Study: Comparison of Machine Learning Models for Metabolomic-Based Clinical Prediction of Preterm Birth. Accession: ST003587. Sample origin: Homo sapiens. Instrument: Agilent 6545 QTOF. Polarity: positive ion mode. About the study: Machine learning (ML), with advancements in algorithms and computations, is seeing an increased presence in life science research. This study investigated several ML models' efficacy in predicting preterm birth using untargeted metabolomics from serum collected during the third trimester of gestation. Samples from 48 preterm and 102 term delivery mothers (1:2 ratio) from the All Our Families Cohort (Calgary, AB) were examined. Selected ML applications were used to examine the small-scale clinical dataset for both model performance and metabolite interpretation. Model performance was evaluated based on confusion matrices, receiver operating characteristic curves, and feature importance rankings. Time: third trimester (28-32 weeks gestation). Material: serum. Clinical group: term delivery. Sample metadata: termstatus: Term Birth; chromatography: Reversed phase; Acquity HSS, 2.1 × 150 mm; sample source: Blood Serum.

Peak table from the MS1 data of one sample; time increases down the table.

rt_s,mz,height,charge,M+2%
522,549.343,3.6e2,-,-
522,278.180,6.1e2,-,-
522,221.151,1.1e3,-,-
522,425.260,5.5e2,-,-
522,257.175,3.0e2,-,-
523,200.106,4.3e2,-,-
523,100.076,3.2e2,-,-
523,186.957,2.8e2,-,-
523,343.247,9.8e2,-,-
523,361.258,8.8e2,-,-
523,122.020,3.2e2,-,-
523,112.967,2.7e2,-,-
524,403.248,6.3e2,-,-
524,363.177,7.2e2,-,-
524,258.279,5.3e2,-,-
524,119.960,2.7e2,-,-
525,242.284,3.2e2,-,-
525,235.166,6.5e2,-,-
525,304.299,5.6e2,-,-
525,195.583,4.5e2,-,-
525,159.963,3.1e2,-,-
526,527.329,4.3e2,-,-
526,276.192,3.8e2,-,-
526,86.517,2.9e2,-,-
527,381.234,5.7e2,-,-
527,943.988,3.1e2,-,-
527,621.416,9.2e2,1,-
527,739.480,3.1e2,-,-
528,329.229,4.3e2,-,-
528,505.316,3.6e2,-,-
528,89.940,3.5e2,-,-
528,367.171,3.4e2,-,-
529,468.307,4.6e2,-,-
529,426.299,5.3e2,-,-
529,527.328,3.0e2,-,-
529,295.152,2.7e2,-,-
530,96.960,6.9e2,-,-
530,163.586,4.3e2,-,-
530,425.214,3.3e2,-,-
530,453.245,5.6e2,-,-
530,695.453,6.6e2,-,-
530,438.195,5.5e2,-,-
530,90.976,3.9e2,-,-
530,357.202,3.4e2,-,-
531,387.192,7.0e2,-,-
531,311.145,3.1e2,-,-
531,61.508,5.1e2,-,-
531,160.562,3.5e2,-,-
531,92.006,3.4e2,-,-
531,111.020,2.7e2,-,-
531,319.187,3.8e2,-,-
532,339.213,1.1e3,-,-
532,172.169,1.0e3,-,-
532,181.076,3.8e2,-,-
532,131.929,3.1e2,-,-
532,119.959,2.8e2,-,-
533,116.971,2.7e2,-,-
533,651.427,8.8e2,-,-
533,89.940,3.3e2,-,-
535,652.430,3.4e2,-,-
535,542.335,3.3e2,-,-
535,157.083,8.6e2,-,-
535,251.197,4.7e2,-,-
535,159.964,3.3e2,-,-
536,351.177,3.5e2,-,-
536,104.008,2.7e2,-,-
536,140.961,3.4e2,-,-
536,607.401,1.3e3,1,-
536,247.167,8.0e2,-,-
536,238.111,4.4e2,-,-
536,411.204,3.9e2,-,-
537,497.271,1.1e3,1,-
537,140.068,8.2e2,-,-
537,380.255,6.2e2,-,-
537,299.080,5.1e2,-,-
537,323.146,5.0e2,-,-
537,281.208,3.6e2,-,-
537,341.156,3.5e2,-,-
537,311.146,3.2e2,-,-
537,243.090,2.9e2,-,-
537,271.086,1.1e3,-,-
537,82.022,3.2e2,-,-
537,237.146,3.2e2,-,-
537,285.146,3.1e2,-,-
537,297.110,3.4e2,-,-
538,241.177,1.2e3,-,-
539,395.230,4.6e2,-,-
539,520.321,4.4e2,-,-
539,92.006,3.9e2,-,-
539,209.190,4.4e2,-,-
539,330.336,4.0e2,-,-
540,514.315,4.7e2,-,-
540,494.252,4.0e2,-,-
540,227.083,3.8e2,-,-
540,600.376,3.1e2,-,-
540,89.940,3.0e2,-,-
540,234.148,5.8e2,-,-
540,564.377,4.1e2,-,-
540,498.308,5.7e2,2,-
540,119.086,3.9e2,-,-
540,235.167,3.3e2,-,-
541,182.985,3.7e2,-,-
541,490.289,1.0e3,-,-
541,323.160,5.5e2,-,-
542,253.631,1.1e3,2,-
542,295.189,5.1e2,-,-
542,187.586,4.6e2,-,-
542,107.951,2.8e2,-,-
542,563.375,1.3e3,-,-
542,186.185,4.7e2,-,-
543,90.976,3.5e2,-,-
544,476.796,4.2e2,-,-
544,224.143,3.7e2,-,-
544,473.816,3.1e2,-,-
544,286.310,2.6e2,-,-
544,112.966,3.1e2,-,-
544,100.076,2.6e2,-,-
545,290.208,3.1e2,-,-
545,311.146,2.5e2,-,-
545,296.294,3.2e2,-,-
546,476.294,7.7e2,-,-
546,335.218,3.4e2,-,-
546,943.988,2.7e2,-,-
546,514.392,3.1e2,-,-
547,279.192,3.5e2,-,-
547,89.940,2.8e2,-,-
547,405.224,3.9e2,-,-
547,69.994,7.0e2,-,-
547,275.161,4.5e2,-,-
547,121.088,3.9e2,-,-
547,251.163,3.5e2,-,-
548,156.965,3.7e2,-,-
548,451.803,3.3e2,-,-
548,307.223,3.5e2,-,-
548,107.951,3.0e2,-,-
548,276.195,8.8e2,-,-
548,454.783,4.7e2,-,-
548,329.208,3.2e2,-,-
549,61.509,3.0e2,-,-
549,454.282,9.7e2,-,-
549,278.639,4.5e2,-,-
549,494.323,3.1e2,-,-
550,518.323,1.1e3,-,-
550,425.214,4.4e2,-,-
550,520.352,4.1e2,-,-
550,432.268,1.0e3,2,-
550,540.304,4.0e2,-,-
550,476.326,4.0e2,-,-
551,429.790,4.0e2,-,-
552,517.171,4.6e2,-,-
552,615.381,2.5e2,-,-
552,235.166,4.3e2,-,-
552,542.323,7.8e2,-,-
553,324.142,5.6e2,-,-
553,70.991,2.9e2,-,-
553,242.117,9.1e2,-,-
553,445.278,8.2e2,-,-
553,593.367,4.2e2,-,-
553,427.268,3.8e2,-,-
553,311.145,3.1e2,-,-
553,410.757,6.1e2,-,-
553,407.777,3.5e2,-,-
554,319.187,2.9e2,-,-
554,116.971,3.5e2,-,-
554,82.022,4.0e2,-,-
555,410.255,1.1e3,-,-
555,397.255,3.7e2,-,-
555,797.520,2.8e2,-,-
556,70.991,3.0e2,-,-
556,112.967,2.9e2,-,-
556,388.243,1.0e3,-,-
556,439.229,9.1e2,-,-
556,511.286,5.7e2,-,-
556,194.117,3.1e2,-,-
557,227.201,1.1e3,-,-
557,159.963,3.2e2,-,-
557,571.355,4.6e2,2,-
557,305.208,6.7e2,-,-
557,753.495,5.7e2,-,-
557,92.006,4.1e2,-,-
557,61.508,3.2e2,-,-
558,72.937,3.2e2,-,-
558,279.098,8.0e2,-,-
558,325.198,6.8e2,-,-
558,367.172,3.1e2,-,-
558,295.189,3.8e2,-,-
559,388.744,4.3e2,-,-
559,235.167,2.8e2,-,-
560,91.007,9.4e2,-,-
560,679.459,7.1e2,-,-
560,431.297,1.2e3,1,-
561,516.305,8.9e2,-,-
561,383.166,7.4e2,-,-
561,366.229,4.2e2,-,-
561,549.844,4.0e2,-,-
562,365.171,1.2e3,1,-
562,266.639,9.7e2,-,-
562,527.830,4.8e2,-,-
562,709.469,1.0e3,1,-
563,549.341,7.0e2,-,-
563,511.286,5.7e2,-,-
563,353.228,3.9e2,-,-
563,546.864,3.2e2,-,-
564,524.851,3.6e2,-,-
564,310.310,3.4e2,-,-
564,140.961,3.5e2,-,-
564,247.167,3.3e2,-,-
564,61.508,3.4e2,-,-
565,527.329,8.9e2,-,-
565,274.180,1.3e3,1,-
566,217.159,4.9e2,-,-
566,366.165,8.1e2,-,-
566,259.169,7.0e2,-,-
566,291.156,6.8e2,-,-
566,439.229,5.7e2,-,-
566,367.170,4.9e2,-,-
566,571.354,2.5e2,-,-
566,298.177,1.0e3,-,-
566,220.133,6.9e2,-,-
566,360.147,6.6e2,-,-
566,228.102,6.0e2,-,-
566,178.088,5.4e2,-,-
566,401.174,5.4e2,-,-
566,502.838,4.7e2,-,-
566,378.158,3.9e2,-,-
566,660.488,2.7e2,-,-
567,336.195,5.7e2,-,-
567,227.102,5.1e2,-,-
567,234.185,3.6e2,-,-
567,311.145,3.4e2,-,-
567,329.207,3.3e2,-,-
567,434.149,2.7e2,-,-
568,111.020,4.2e2,-,-
568,478.291,3.7e2,-,-
568,325.176,2.9e2,-,-
568,505.315,1.1e3,2,-
568,332.330,7.1e2,-,-
569,92.503,5.2e2,-,-
569,89.008,8.4e2,-,-
570,387.271,3.1e2,-,-
570,480.825,5.5e2,2,-
570,319.224,3.9e2,-,-
571,215.582,4.0e2,-,-
571,310.157,3.5e2,-,-
571,70.991,3.0e2,-,-
571,368.115,1.2e3,-,-
571,249.182,8.8e2,-,-
571,370.111,8.0e2,-,-
571,359.218,7.8e2,-,-
571,90.976,3.1e2,-,-
571,92.006,4.0e2,-,-
571,90.008,3.5e2,-,-
571,372.347,3.5e2,-,-
572,483.303,1.3e3,2,-
572,332.137,3.7e2,-,-
572,116.971,3.5e2,-,-
573,186.980,3.2e2,-,-
573,247.166,2.5e2,-,-
573,616.460,3.0e2,-,-
574,200.201,6.6e2,-,-
574,357.278,4.5e2,-,-
574,482.323,6.7e2,-,-
574,291.646,4.9e2,-,-
575,544.338,1.1e3,1,-
575,566.320,4.5e2,-,-
575,504.306,3.0e2,-,-
575,383.166,5.5e2,-,-
575,622.389,5.3e2,-,-
576,458.811,6.4e2,2,-
577,168.578,5.0e2,-,-
577,224.164,2.7e2,-,-
577,284.331,1.2e3,-,-
577,279.156,8.8e2,-,-
578,600.877,4.0e2,-,-
578,140.961,3.0e2,-,-
578,377.173,3.0e2,-,-
578,367.171,3.7e2,-,-
578,622.890,3.5e2,-,-
578,481.277,3.0e2,-,-
578,597.899,3.0e2,-,-
579,258.623,7.7e2,-,-
579,436.799,5.8e2,2,-
579,285.101,4.8e2,-,-
579,527.304,3.9e2,-,-
579,319.224,3.2e2,-,-
579,359.219,2.8e2,-,-
579,179.106,5.2e2,-,-
579,335.218,2.6e2,-,-
580,500.273,8.1e2,-,-
580,291.231,7.6e2,-,-
580,600.375,6.8e2,-,-
580,70.991,2.3e2,-,-
581,578.363,8.9e2,2,-
581,524.273,4.6e2,-,-
581,271.137,7.4e2,-,-
581,485.309,5.9e2,-,-
581,270.623,4.0e2,-,-
581,572.434,3.7e2,-,-
581,503.318,3.9e2,-,-
581,186.981,3.3e2,-,-
581,311.145,3.1e2,-,-
582,569.341,4.5e2,-,-
582,347.217,3.4e2,-,-
582,132.004,2.9e2,-,-
583,568.337,1.3e3,-,-
583,604.290,7.5e2,1,-
583,289.631,6.6e2,-,-
583,621.280,3.7e2,-,-
583,303.647,3.6e2,-,-
583,271.658,3.2e2,-,-
584,610.308,8.6e2,-,-
584,200.201,8.4e2,-,-
584,590.320,6.5e2,-,-
584,627.298,6.2e2,1,-
584,600.278,3.9e2,-,-
584,539.312,1.0e3,2,-
584,619.255,5.7e2,-,-
584,299.218,5.3e2,-,-
584,811.536,4.7e2,-,-
584,358.367,3.3e2,-,-
584,300.633,3.1e2,-,-
584,287.131,1.1e3,-,-
584,105.953,3.1e2,-,-
585,414.786,4.3e2,-,-
585,347.180,4.2e2,-,-
585,287.633,8.6e2,-,-
585,551.310,4.8e2,-,-
585,417.765,6.2e2,-,-
586,368.193,4.2e2,-,-
586,554.373,3.3e2,-,-
587,556.349,1.0e3,2,-
587,219.195,8.0e2,-,-
587,575.885,3.4e2,-,-
587,307.166,7.1e2,-,-
587,236.222,4.6e2,-,-
588,326.377,1.2e3,1,-
588,291.192,3.9e2,-,-
588,325.175,3.7e2,-,-
588,319.223,3.5e2,-,-
588,314.341,4.8e2,-,-
588,273.109,1.3e3,-,-
588,553.872,4.9e2,-,-
588,411.271,4.3e2,-,-
588,377.172,3.4e2,-,-
589,454.291,6.2e2,-,-
589,92.006,4.5e2,-,-
590,347.161,1.1e3,1,-
590,117.959,6.6e2,-,-
590,535.339,3.4e2,-,-
590,414.327,3.1e2,-,-
590,279.194,5.6e2,-,-
590,263.198,3.6e2,-,-
591,395.250,1.3e3,-,-
591,767.511,7.9e2,-,-
592,532.360,3.6e2,-,-
592,673.422,2.5e2,-,-
592,513.326,3.6e2,-,-
592,737.500,3.5e2,-,-
592,186.981,3.1e2,-,-
593,395.752,5.6e2,-,-
593,70.991,2.9e2,-,-
593,154.966,2.7e2,-,-
593,531.858,5.6e2,-,-
593,768.514,3.7e2,-,-
593,305.209,3.1e2,-,-
594,90.976,3.3e2,-,-
595,512.825,9.4e2,-,-
595,534.838,8.6e2,-,-
595,651.912,3.4e2,-,-
595,339.213,3.4e2,-,-
595,373.236,4.2e2,-,-
596,270.315,3.9e2,-,-
596,651.410,4.6e2,-,-
597,218.106,4.1e2,-,-
597,255.193,3.1e2,-,-
597,315.194,6.3e2,-,-
597,490.339,3.6e2,-,-
597,368.218,3.4e2,-,-
597,100.076,3.3e2,-,-
597,133.930,3.0e2,-,-
597,112.966,2.9e2,-,-
598,274.180,8.1e2,-,-
598,408.122,4.5e2,-,-
598,723.484,1.3e3,1,-
598,332.221,1.0e3,-,-
598,509.845,6.9e2,2,-
598,449.148,6.6e2,-,-
598,197.594,5.1e2,-,-
598,332.137,5.0e2,-,-
598,349.168,4.7e2,-,-
598,421.745,4.2e2,-,-
598,718.529,3.2e2,-,-
598,161.096,1.1e3,-,-
598,400.125,4.2e2,-,-
599,249.184,1.2e3,-,-
599,221.117,4.9e2,-,-
599,209.117,4.8e2,-,-
599,670.314,3.8e2,-,-
599,203.107,3.7e2,-,-
599,639.384,3.6e2,-,-
